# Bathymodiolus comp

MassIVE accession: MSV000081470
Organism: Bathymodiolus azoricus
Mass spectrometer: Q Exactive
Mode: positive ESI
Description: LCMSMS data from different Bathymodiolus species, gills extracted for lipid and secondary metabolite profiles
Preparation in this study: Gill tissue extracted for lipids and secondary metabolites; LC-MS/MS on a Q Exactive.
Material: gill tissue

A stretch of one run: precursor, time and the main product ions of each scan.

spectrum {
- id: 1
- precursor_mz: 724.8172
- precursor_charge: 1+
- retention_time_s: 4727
mass,rel_int
90.9770,522
158.9637,194
198.9571,184
226.9513,359
454.7225,553
468.7386,1000
482.7543,770
504.7788,275
519.7648,184
544.7889,173
556.7184,229
562.6942,236
576.7053,354
590.7252,219
}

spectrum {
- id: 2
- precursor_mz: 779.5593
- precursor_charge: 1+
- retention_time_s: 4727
mass,rel_int
80.9484,92
90.9772,357
120.9666,112
146.9817,129
158.9642,192
164.0089,98
216.9229,141
226.9517,303
271.0938,88
719.5399,184
748.5359,188
749.5468,961
750.5401,104
779.5566,1000
}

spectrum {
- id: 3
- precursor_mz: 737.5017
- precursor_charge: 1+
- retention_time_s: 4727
mass,rel_int
62.9826,18
80.9483,66
90.9770,164
120.9667,35
158.9639,109
164.0081,33
198.9743,96
216.9224,62
226.9517,107
494.7390,15
496.7278,12
560.7012,16
730.6064,12
737.5030,1000
}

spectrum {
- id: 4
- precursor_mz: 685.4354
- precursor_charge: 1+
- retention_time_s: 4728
mass,rel_int
80.9483,111
82.9455,52
90.9770,209
120.9665,78
158.9639,193
164.0076,82
208.8916,42
216.9223,261
218.9193,228
226.9513,302
521.4598,23
543.4355,17
544.4461,19
685.4358,1000
}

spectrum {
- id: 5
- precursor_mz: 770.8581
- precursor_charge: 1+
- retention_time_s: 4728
mass,rel_int
90.9769,281
158.9639,196
216.9224,116
226.9514,792
454.7232,98
468.7382,385
481.7565,116
482.7538,1000
495.7720,93
496.7696,773
498.7495,95
516.7587,127
558.8094,135
572.8221,197
}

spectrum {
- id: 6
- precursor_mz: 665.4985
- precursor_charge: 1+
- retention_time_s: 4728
mass,rel_int
80.9484,42
90.9771,138
130.0029,187
148.0132,1000
158.9639,80
198.9568,107
216.9229,48
226.9516,115
540.4747,559
541.4790,96
548.6753,67
558.4851,771
559.4891,132
562.6899,35
}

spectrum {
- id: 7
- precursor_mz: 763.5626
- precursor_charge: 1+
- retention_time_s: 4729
mass,rel_int
90.9770,121
158.9637,93
176.9925,35
198.9741,1000
216.9221,64
216.9841,87
218.9193,94
226.9514,234
299.1958,49
435.1873,134
487.2416,74
509.2250,76
623.4962,43
763.5628,137
}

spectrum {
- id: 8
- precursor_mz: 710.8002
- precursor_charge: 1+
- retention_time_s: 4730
mass,rel_int
62.9825,74
80.9483,382
90.9771,846
120.9661,784
158.9640,570
164.0080,1000
198.9566,74
216.9223,437
218.9198,103
226.9509,645
547.4736,496
562.6918,119
569.4559,512
576.7095,90
}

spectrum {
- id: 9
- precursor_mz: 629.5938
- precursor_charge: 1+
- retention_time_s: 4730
mass,rel_int
62.9824,47
80.9484,133
82.9452,87
90.9771,574
158.9642,292
216.9226,188
218.9203,56
226.9515,372
240.2323,910
241.2355,40
268.2634,1000
301.1406,196
301.2850,290
329.3157,288
}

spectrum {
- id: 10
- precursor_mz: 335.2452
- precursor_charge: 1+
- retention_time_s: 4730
mass,rel_int
62.9825,273
80.9484,154
90.9771,185
201.8646,99
219.8752,208
225.8864,78
238.2164,610
250.8933,87
253.8793,98
274.1930,1000
303.1411,310
308.8063,119
309.8151,81
324.8994,79
}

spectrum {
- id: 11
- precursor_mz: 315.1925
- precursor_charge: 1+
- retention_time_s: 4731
mass,rel_int
62.9827,83
66.9690,85
102.9484,51
116.9640,46
144.9952,52
163.0055,69
254.2116,1000
254.2478,511
255.1568,57
255.2148,82
268.2635,54
269.2668,364
270.2425,82
270.2704,63
}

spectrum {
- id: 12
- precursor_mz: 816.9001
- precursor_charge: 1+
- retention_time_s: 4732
mass,rel_int
80.9484,333
90.9771,900
158.9641,505
216.9231,308
226.9509,607
372.7688,251
400.7975,445
414.8168,481
420.7908,254
481.8733,276
482.7520,232
495.8900,1000
496.7711,544
510.7851,253
}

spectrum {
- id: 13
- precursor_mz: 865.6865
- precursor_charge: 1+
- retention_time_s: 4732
mass,rel_int
80.9485,143
82.9454,53
90.9771,594
146.9822,53
158.9645,358
198.9569,60
198.9754,64
216.9219,242
226.9509,412
291.1926,863
292.1975,69
583.4324,533
611.4609,337
865.6915,1000
}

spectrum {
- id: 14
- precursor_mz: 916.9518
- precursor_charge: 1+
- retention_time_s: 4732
mass,rel_int
80.9485,235
90.9771,747
158.9641,487
216.9217,373
226.9512,951
319.8334,238
337.8456,288
351.8606,202
381.8708,482
395.8864,1000
409.9016,934
427.9127,187
456.7880,206
470.8045,190
}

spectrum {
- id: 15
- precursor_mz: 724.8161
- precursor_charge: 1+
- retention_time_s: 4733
mass,rel_int
66.9993,198
90.9771,519
158.9641,235
216.9225,208
226.9513,291
454.7220,517
468.7388,1000
482.7537,957
484.7353,200
504.7784,297
544.7900,193
562.6915,310
576.7099,359
590.7289,216
}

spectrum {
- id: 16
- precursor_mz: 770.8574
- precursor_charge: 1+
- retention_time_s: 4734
mass,rel_int
90.9770,312
158.9637,289
216.9219,146
226.9515,971
468.7380,402
481.7559,86
482.7538,1000
483.7566,113
495.7725,96
496.7693,816
497.7668,100
498.7483,115
516.7616,128
572.8227,135
}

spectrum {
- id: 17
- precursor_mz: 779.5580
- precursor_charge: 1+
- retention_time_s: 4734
mass,rel_int
80.9484,126
90.9771,300
120.9663,76
146.9817,116
158.9635,158
164.0085,101
216.9236,91
226.9511,216
705.5176,108
719.5363,216
748.5391,108
749.5468,1000
750.5479,151
779.5552,669
}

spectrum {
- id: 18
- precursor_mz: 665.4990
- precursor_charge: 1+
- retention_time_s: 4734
mass,rel_int
80.9484,55
90.9770,148
130.0028,230
148.0132,1000
158.9639,81
198.9565,137
216.9224,60
226.9513,140
540.4744,621
541.4774,110
548.6740,94
558.4849,795
559.4902,115
562.6942,32
}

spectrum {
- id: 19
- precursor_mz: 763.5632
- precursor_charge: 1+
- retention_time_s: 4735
mass,rel_int
90.9769,76
158.9640,64
176.9921,19
198.9740,607
216.9230,40
216.9852,46
218.9191,65
226.9515,145
299.1952,39
435.1886,77
487.2456,53
509.2256,41
623.5010,18
763.5634,1000
}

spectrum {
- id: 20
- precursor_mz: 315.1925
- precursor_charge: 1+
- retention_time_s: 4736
mass,rel_int
62.9824,86
84.0813,47
102.9485,68
144.9949,52
163.0056,86
215.0890,40
240.2327,44
254.2115,1000
254.2477,505
255.1558,68
255.2133,63
269.2666,377
270.2427,92
270.2706,42
}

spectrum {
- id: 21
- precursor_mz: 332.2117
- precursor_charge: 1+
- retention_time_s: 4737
mass,rel_int
98.9845,28
268.2631,41
269.2664,93
270.2695,328
271.2724,34
322.9024,22
332.2118,1000
}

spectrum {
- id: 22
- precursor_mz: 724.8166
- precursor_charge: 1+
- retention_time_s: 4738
mass,rel_int
90.9773,519
158.9644,276
198.9573,212
216.9238,196
226.9512,324
454.7233,604
468.7397,1000
482.7558,992
484.7344,192
504.7807,353
519.7701,200
562.6936,374
576.7086,362
590.7228,243
}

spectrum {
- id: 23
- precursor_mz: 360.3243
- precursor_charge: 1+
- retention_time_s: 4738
mass,rel_int
80.9486,395
90.9774,351
164.9212,71
185.0583,157
224.8783,67
282.2444,161
285.9186,294
298.3026,118
300.2534,496
314.2041,174
318.9130,65
329.1941,1000
336.9228,152
360.3249,213
}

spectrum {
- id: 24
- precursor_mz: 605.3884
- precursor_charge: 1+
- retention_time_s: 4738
mass,rel_int
62.9825,6
80.9486,54
90.9773,63
128.9538,21
158.9644,36
198.9570,9
206.8947,20
216.9234,119
226.9517,42
605.3886,1000
}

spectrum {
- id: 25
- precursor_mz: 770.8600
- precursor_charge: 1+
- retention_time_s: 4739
mass,rel_int
90.9773,347
158.9647,293
216.9239,168
226.9522,968
454.7210,112
468.7398,439
482.7554,1000
483.7601,97
496.7711,916
497.7729,91
498.7512,143
516.7634,150
558.8110,102
572.8235,208
}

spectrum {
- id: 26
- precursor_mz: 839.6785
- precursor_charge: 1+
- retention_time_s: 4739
mass,rel_int
80.9485,136
90.9773,371
158.9645,270
216.9229,248
226.9521,1000
291.1951,156
293.2092,327
362.9288,42
495.8903,95
569.4520,43
583.4331,85
585.4517,523
586.4513,47
839.6829,637
}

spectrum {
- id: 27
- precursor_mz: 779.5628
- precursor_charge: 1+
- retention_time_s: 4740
mass,rel_int
80.9489,84
90.9772,155
120.9672,57
146.9825,56
158.9645,126
226.9523,160
677.5331,76
705.5229,327
706.5294,66
719.5385,256
748.5428,97
749.5493,722
750.5524,160
779.5615,1000
}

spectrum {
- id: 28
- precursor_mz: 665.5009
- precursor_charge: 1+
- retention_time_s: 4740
mass,rel_int
80.9487,49
90.9775,135
130.0034,207
148.0138,1000
158.9648,103
198.9574,130
216.9232,60
226.9523,125
540.4769,544
541.4818,94
548.6799,71
558.4873,731
559.4924,116
562.6945,49
}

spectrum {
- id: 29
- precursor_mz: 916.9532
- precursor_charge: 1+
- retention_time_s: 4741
mass,rel_int
90.9774,616
158.9644,329
216.9232,235
226.9518,669
319.8357,161
337.8448,185
351.8603,184
381.8718,355
395.8871,1000
409.9039,615
440.7924,167
454.8104,167
498.8374,146
512.8510,180
}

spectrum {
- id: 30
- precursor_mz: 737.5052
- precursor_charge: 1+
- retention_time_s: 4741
mass,rel_int
62.9827,11
80.9488,39
82.9459,10
90.9774,117
158.9523,10
158.9640,69
164.0091,28
198.9584,14
198.9754,65
216.9243,32
226.9519,88
494.7404,11
596.4776,10
737.5067,1000
}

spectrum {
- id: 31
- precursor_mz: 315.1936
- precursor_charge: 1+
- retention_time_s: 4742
mass,rel_int
62.9826,80
70.0660,52
84.0816,68
102.9487,49
144.9957,54
163.0063,71
254.2124,1000
254.2487,519
255.1575,44
255.2148,60
268.2655,52
269.2678,368
270.2437,92
270.2712,54
}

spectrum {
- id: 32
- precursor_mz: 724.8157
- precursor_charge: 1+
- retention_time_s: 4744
mass,rel_int
90.9770,385
158.9641,245
198.9568,171
216.9220,167
226.9512,291
454.7214,463
468.7379,943
482.7532,1000
484.7321,186
504.7793,335
556.7143,257
562.6907,335
576.7045,315
590.7200,245
}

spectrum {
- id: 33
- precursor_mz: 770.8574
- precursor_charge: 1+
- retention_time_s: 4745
mass,rel_int
90.9770,303
158.9640,289
216.9220,144
226.9514,933
454.7209,104
468.7382,332
481.7592,132
482.7537,1000
483.7527,92
496.7691,825
497.7696,122
498.7503,147
516.7585,132
572.8208,137
}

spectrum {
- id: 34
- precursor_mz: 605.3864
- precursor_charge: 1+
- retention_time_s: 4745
mass,rel_int
62.9823,8
80.9483,70
90.9770,70
128.9538,10
158.9640,54
206.8937,23
216.9225,101
226.9516,48
264.8511,6
406.4637,5
528.7258,5
562.5206,6
605.3868,1000
}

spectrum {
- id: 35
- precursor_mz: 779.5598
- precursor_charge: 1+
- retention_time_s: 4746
mass,rel_int
80.9486,69
90.9770,175
120.9666,60
158.9640,97
164.0086,54
216.9240,52
226.9511,142
677.5294,69
705.5219,323
706.5341,58
719.5346,98
748.5407,58
749.5464,319
779.5568,1000
}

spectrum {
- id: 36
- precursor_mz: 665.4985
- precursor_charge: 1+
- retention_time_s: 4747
mass,rel_int
80.9483,39
90.9770,139
130.0028,212
148.0132,1000
158.9638,78
198.9564,116
216.9226,67
226.9510,152
540.4747,612
541.4794,94
548.6765,88
549.6732,44
558.4849,855
559.4877,125
}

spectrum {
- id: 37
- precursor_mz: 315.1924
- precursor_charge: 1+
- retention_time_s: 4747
mass,rel_int
62.9824,66
84.0812,58
102.9484,72
144.9950,59
163.0053,68
240.2319,52
254.2113,1000
254.2475,577
255.1566,64
255.2154,80
268.2629,58
269.2663,413
270.2421,78
270.2699,51
}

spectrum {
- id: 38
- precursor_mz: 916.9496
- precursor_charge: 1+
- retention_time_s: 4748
mass,rel_int
80.9482,202
90.9769,702
158.9638,426
216.9219,348
226.9513,768
319.8335,201
337.8446,208
381.8704,345
395.8860,1000
409.9015,727
427.9112,159
440.7917,151
454.8068,170
498.8357,203
}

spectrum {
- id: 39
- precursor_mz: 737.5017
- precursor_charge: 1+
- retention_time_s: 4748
mass,rel_int
62.9825,14
80.9485,41
90.9770,148
120.9666,12
158.9639,85
164.0078,17
198.9569,27
198.9747,68
216.9230,62
218.9212,13
226.9512,101
574.7166,11
595.4711,17
737.5029,1000
}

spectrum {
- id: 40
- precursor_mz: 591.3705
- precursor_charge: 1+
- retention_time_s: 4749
mass,rel_int
62.9821,9
80.9480,40
90.9771,107
123.0692,9
142.0659,8
151.9982,7
158.9640,63
216.9212,48
226.9508,40
311.3864,9
410.3556,10
522.6891,9
545.3612,38
591.3710,1000
}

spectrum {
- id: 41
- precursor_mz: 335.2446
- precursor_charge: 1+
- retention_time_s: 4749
mass,rel_int
62.9824,320
80.9482,172
90.9770,203
130.9691,76
201.8642,104
219.8749,229
238.2161,671
250.8926,112
253.8814,91
274.1927,1000
275.1966,78
303.1404,353
308.8070,131
324.8979,93
}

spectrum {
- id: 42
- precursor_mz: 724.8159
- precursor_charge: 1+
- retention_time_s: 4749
mass,rel_int
90.9769,448
158.9638,258
198.9565,186
226.9510,345
454.7218,640
468.7372,975
482.7535,1000
504.7801,350
505.7448,204
526.7099,206
556.7192,246
562.6894,322
576.7051,359
590.7226,244
}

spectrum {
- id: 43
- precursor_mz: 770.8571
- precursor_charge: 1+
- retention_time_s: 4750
mass,rel_int
66.9971,107
90.9769,238
158.9637,257
216.9226,194
226.9512,960
468.7370,375
482.7535,1000
483.7544,99
495.7721,115
496.7694,793
497.7697,101
498.7502,120
516.7564,125
572.8230,137
}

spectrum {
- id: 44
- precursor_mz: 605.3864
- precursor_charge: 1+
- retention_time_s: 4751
mass,rel_int
62.9822,7
76.9129,5
80.9484,67
82.9453,9
90.9771,88
128.9534,7
158.9648,46
206.8934,26
216.9224,119
218.9198,6
226.9511,43
409.9530,6
426.8225,6
605.3859,1000
}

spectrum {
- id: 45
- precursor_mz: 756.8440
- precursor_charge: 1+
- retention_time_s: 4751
mass,rel_int
62.9824,59
80.9483,344
90.9770,1000
158.9640,500
184.0731,221
198.9575,76
198.9746,76
216.9220,441
218.9205,107
226.9511,712
290.8669,108
482.7476,108
688.4842,932
689.4911,194
}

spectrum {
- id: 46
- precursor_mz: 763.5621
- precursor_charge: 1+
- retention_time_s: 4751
mass,rel_int
66.9023,38
66.9062,57
90.9771,62
158.9641,43
198.9740,446
216.9860,23
218.9198,49
226.9513,102
299.1973,21
435.1889,78
487.2437,49
509.2247,17
623.4992,15
763.5630,1000
}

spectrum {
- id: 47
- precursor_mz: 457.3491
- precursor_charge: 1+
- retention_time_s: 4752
mass,rel_int
59.0498,22
80.9482,24
90.9769,59
129.0522,100
220.8835,25
247.9072,19
264.9102,22
275.9398,24
280.9421,11
294.9566,67
295.9287,18
308.9727,24
312.9663,20
457.3494,1000
}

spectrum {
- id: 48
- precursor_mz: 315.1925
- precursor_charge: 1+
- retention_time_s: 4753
mass,rel_int
62.9825,75
70.0657,47
84.0812,48
102.9483,71
144.9945,49
163.0057,69
197.9202,53
254.2115,1000
254.2477,545
255.1565,60
255.2153,78
269.2664,419
270.2419,75
270.2701,72
}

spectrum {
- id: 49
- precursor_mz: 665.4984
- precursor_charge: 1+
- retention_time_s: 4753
mass,rel_int
62.9824,35
80.9484,40
90.9770,135
130.0028,223
148.0133,1000
158.9639,97
198.9565,123
216.9235,61
226.9516,144
540.4749,603
541.4784,84
548.6749,84
558.4852,780
559.4895,111
}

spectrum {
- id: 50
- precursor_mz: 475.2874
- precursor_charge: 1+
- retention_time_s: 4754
mass,rel_int
62.9823,125
77.9692,233
80.9483,297
90.9770,556
107.0492,122
294.9594,174
294.9933,279
313.1982,200
322.9516,391
323.9230,109
339.1566,1000
382.8391,290
429.2818,996
431.2196,101
}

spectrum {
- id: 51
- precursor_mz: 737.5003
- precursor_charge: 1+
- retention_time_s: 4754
mass,rel_int
62.9825,20
80.9483,69
82.9456,17
90.9769,160
120.9661,18
158.9642,89
164.0081,14
198.9583,17
198.9741,103
216.9238,55
218.9206,16
226.9509,106
596.4699,16
737.5017,1000
}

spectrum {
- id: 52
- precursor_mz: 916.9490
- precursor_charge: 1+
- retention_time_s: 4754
mass,rel_int
80.9484,179
90.9770,755
158.9641,476
216.9224,307
226.9510,788
319.8336,198
337.8439,179
381.8707,440
395.8860,1000
409.9021,793
427.9128,185
440.7893,208
454.8092,228
512.8511,195
}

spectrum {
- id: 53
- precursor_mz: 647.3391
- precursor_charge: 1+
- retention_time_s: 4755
mass,rel_int
62.9823,27
80.9480,108
82.9452,32
90.9771,328
158.9641,160
198.9565,63
216.9224,71
218.9191,26
226.9516,147
440.9789,17
464.1460,16
527.3877,20
557.3812,17
647.3383,1000
}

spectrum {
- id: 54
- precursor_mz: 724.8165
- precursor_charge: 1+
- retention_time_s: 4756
mass,rel_int
90.9769,416
158.9637,222
226.9512,307
454.7225,583
468.7378,1000
482.7541,938
484.7332,201
504.7794,290
519.7687,196
549.8143,202
556.7163,194
562.6907,346
576.7068,378
590.7243,224
}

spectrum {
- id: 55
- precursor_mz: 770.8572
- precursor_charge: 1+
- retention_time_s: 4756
mass,rel_int
80.9483,97
90.9768,261
158.9640,272
216.9223,134
226.9512,870
454.7246,94
468.7380,407
481.7568,113
482.7532,1000
483.7532,106
496.7696,795
498.7485,113
516.7582,123
572.8210,173
}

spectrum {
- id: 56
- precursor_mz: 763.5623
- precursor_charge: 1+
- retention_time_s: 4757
mass,rel_int
80.9484,36
90.9770,161
158.9642,89
198.9740,1000
216.9228,55
216.9842,69
218.9192,99
226.9512,213
299.1947,61
435.1879,126
487.2415,70
509.2251,60
623.4985,35
763.5629,266
}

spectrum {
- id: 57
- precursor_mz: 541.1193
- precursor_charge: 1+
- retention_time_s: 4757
mass,rel_int
59.0499,37
80.9483,99
82.9453,45
90.9771,215
158.9644,105
200.9519,87
216.9225,38
218.9199,44
226.9511,36
308.8090,29
355.1382,37
398.0130,88
410.7701,32
541.1205,1000
}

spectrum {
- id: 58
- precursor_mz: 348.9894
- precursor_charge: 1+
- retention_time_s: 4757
mass,rel_int
57.0705,129
71.0860,41
90.9769,50
127.1175,29
139.0152,504
196.9741,176
197.9609,254
215.0232,120
262.2527,135
272.9814,1000
320.9045,120
326.8167,28
338.9160,179
348.9892,775
}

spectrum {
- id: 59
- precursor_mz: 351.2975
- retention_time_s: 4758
mass,rel_int
139.0154,73
272.9820,44
274.9789,103
290.2450,1000
291.2483,68
292.2611,45
336.2740,49
351.2969,152
}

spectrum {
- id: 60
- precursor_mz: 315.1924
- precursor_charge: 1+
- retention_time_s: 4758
mass,rel_int
62.9825,65
102.9487,63
116.9638,56
144.9944,52
163.0060,54
240.2323,47
254.2117,1000
254.2480,509
255.1565,55
255.2147,72
268.2637,54
269.2664,380
270.2427,99
270.2704,46
}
